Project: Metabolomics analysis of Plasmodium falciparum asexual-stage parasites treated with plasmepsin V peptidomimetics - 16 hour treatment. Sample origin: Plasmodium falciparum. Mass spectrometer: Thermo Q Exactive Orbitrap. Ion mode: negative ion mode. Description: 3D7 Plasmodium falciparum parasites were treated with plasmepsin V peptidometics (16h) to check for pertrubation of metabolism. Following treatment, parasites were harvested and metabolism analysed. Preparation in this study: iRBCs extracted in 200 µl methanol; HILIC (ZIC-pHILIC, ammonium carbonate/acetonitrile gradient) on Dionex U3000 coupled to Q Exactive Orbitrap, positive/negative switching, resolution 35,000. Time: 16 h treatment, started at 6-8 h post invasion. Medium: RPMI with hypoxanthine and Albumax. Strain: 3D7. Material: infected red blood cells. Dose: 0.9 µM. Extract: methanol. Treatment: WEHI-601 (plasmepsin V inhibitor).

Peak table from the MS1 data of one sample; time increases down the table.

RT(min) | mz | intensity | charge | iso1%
3.29 | 485.853 | 1.0e5 | - | -
3.30 | 739.262 | 1.2e5 | - | -
3.30 | 312.011 | 7.7e4 | - | -
3.30 | 163.964 | 7.3e4 | - | -
3.32 | 610.825 | 1.3e5 | - | -
3.32 | 1120.631 | 9.1e4 | - | -
3.32 | 800.772 | 8.8e4 | - | -
3.32 | 825.228 | 7.3e4 | - | -
3.32 | 683.818 | 6.7e4 | - | -
3.32 | 380.891 | 5.8e4 | - | -
3.32 | 767.747 | 5.5e4 | - | -
3.33 | 188.911 | 1.5e5 | - | -
3.33 | 228.908 | 1.5e5 | - | -
3.33 | 188.962 | 1.2e5 | - | -
3.33 | 228.894 | 1.1e5 | - | -
3.33 | 420.877 | 1.1e5 | - | -
3.33 | 122.958 | 1.1e5 | - | -
3.33 | 122.953 | 9.1e4 | - | -
3.33 | 224.166 | 8.9e4 | - | -
3.33 | 188.971 | 8.7e4 | - | -
3.33 | 100.974 | 7.8e4 | - | -
3.33 | 730.786 | 7.0e4 | - | -
3.33 | 504.860 | 6.7e4 | - | -
3.33 | 184.951 | 5.5e4 | - | -
3.35 | 732.094 | 2.0e5 | - | -
3.35 | 895.370 | 1.2e5 | - | -
3.35 | 919.700 | 8.4e4 | - | -
3.35 | 100.979 | 8.3e4 | - | -
3.35 | 381.204 | 8.1e4 | - | -
3.35 | 579.276 | 7.0e4 | - | -
3.35 | 1071.975 | 6.9e4 | - | -
3.37 | 580.315 | 9.1e4 | - | -
3.37 | 1116.643 | 8.5e4 | - | -
3.37 | 686.780 | 7.0e4 | - | -
3.38 | 661.452 | 9.6e4 | - | -
3.38 | 206.959 | 8.9e4 | - | -
3.38 | 228.975 | 8.6e4 | - | -
3.38 | 122.985 | 8.3e4 | - | -
3.38 | 724.775 | 8.1e4 | - | -
3.38 | 100.998 | 6.7e4 | - | -
3.38 | 233.154 | 6.4e4 | - | -
3.38 | 143.035 | 6.1e4 | - | -
3.40 | 188.953 | 1.4e5 | - | -
3.40 | 495.841 | 1.3e5 | - | -
3.40 | 124.972 | 1.3e5 | - | -
3.40 | 557.842 | 1.0e5 | - | -
3.40 | 168.962 | 8.7e4 | - | -
3.41 | 630.834 | 9.1e4 | - | -
3.41 | 864.732 | 9.0e4 | - | -
3.41 | 1085.309 | 7.8e4 | - | -
3.41 | 212.075 | 7.2e4 | - | -
3.43 | 154.087 | 6.8e4 | - | -
3.43 | 652.788 | 6.8e4 | - | -
3.45 | 122.977 | 8.9e4 | - | -
3.45 | 130.087 | 6.8e4 | - | -
3.46 | 228.913 | 9.1e4 | - | -
3.46 | 171.139 | 7.9e4 | - | -
3.46 | 250.036 | 6.9e4 | - | -
3.48 | 116.934 | 1.7e5 | - | -
3.53 | 325.167 | 2.6e5 | 2 | 39
3.53 | 332.676 | 2.1e5 | - | -
3.54 | 515.331 | 3.1e5 | - | -
3.54 | 872.504 | 1.7e5 | - | -
3.54 | 853.484 | 1.4e5 | - | -
3.54 | 318.159 | 1.2e5 | - | -
3.54 | 944.526 | 1.1e5 | - | -
3.56 | 165.019 | 1.8e5 | - | -
3.56 | 569.266 | 1.6e5 | - | -
3.56 | 1010.753 | 1.5e5 | - | -
3.56 | 985.749 | 1.2e5 | - | -
3.56 | 93.174 | 9.8e4 | - | -
3.57 | 793.504 | 2.9e5 | 1 | 62
3.57 | 1022.457 | 2.2e5 | - | -
3.57 | 715.474 | 2.2e5 | - | -
3.57 | 87.618 | 2.2e5 | - | -
3.57 | 719.469 | 2.1e5 | - | -
3.57 | 536.882 | 1.7e5 | - | -
3.57 | 751.531 | 1.7e5 | - | -
3.59 | 823.549 | 2.9e5 | - | -
3.59 | 596.472 | 2.6e5 | - | -
3.59 | 622.488 | 2.6e5 | - | -
3.59 | 473.282 | 2.1e5 | - | -
3.59 | 714.477 | 2.0e5 | - | -
3.59 | 586.353 | 1.6e5 | - | -
3.59 | 347.229 | 1.6e5 | - | -
3.59 | 86.174 | 7.3e4 | - | -
3.60 | 707.504 | 3.4e5 | - | -
3.60 | 964.493 | 3.2e5 | - | -
3.60 | 912.573 | 2.7e5 | - | -
3.60 | 597.475 | 1.8e5 | - | -
3.60 | 1007.730 | 1.7e5 | - | -
3.60 | 90.282 | 1.4e5 | - | -
3.60 | 85.950 | 1.1e5 | - | -
3.62 | 92.504 | 3.4e5 | - | -
3.62 | 821.537 | 3.2e5 | - | -
3.62 | 909.552 | 3.0e5 | - | -
3.62 | 881.516 | 2.3e5 | - | -
3.62 | 568.263 | 2.0e5 | - | -
3.62 | 92.725 | 1.5e5 | - | -
3.62 | 89.834 | 1.2e5 | - | -
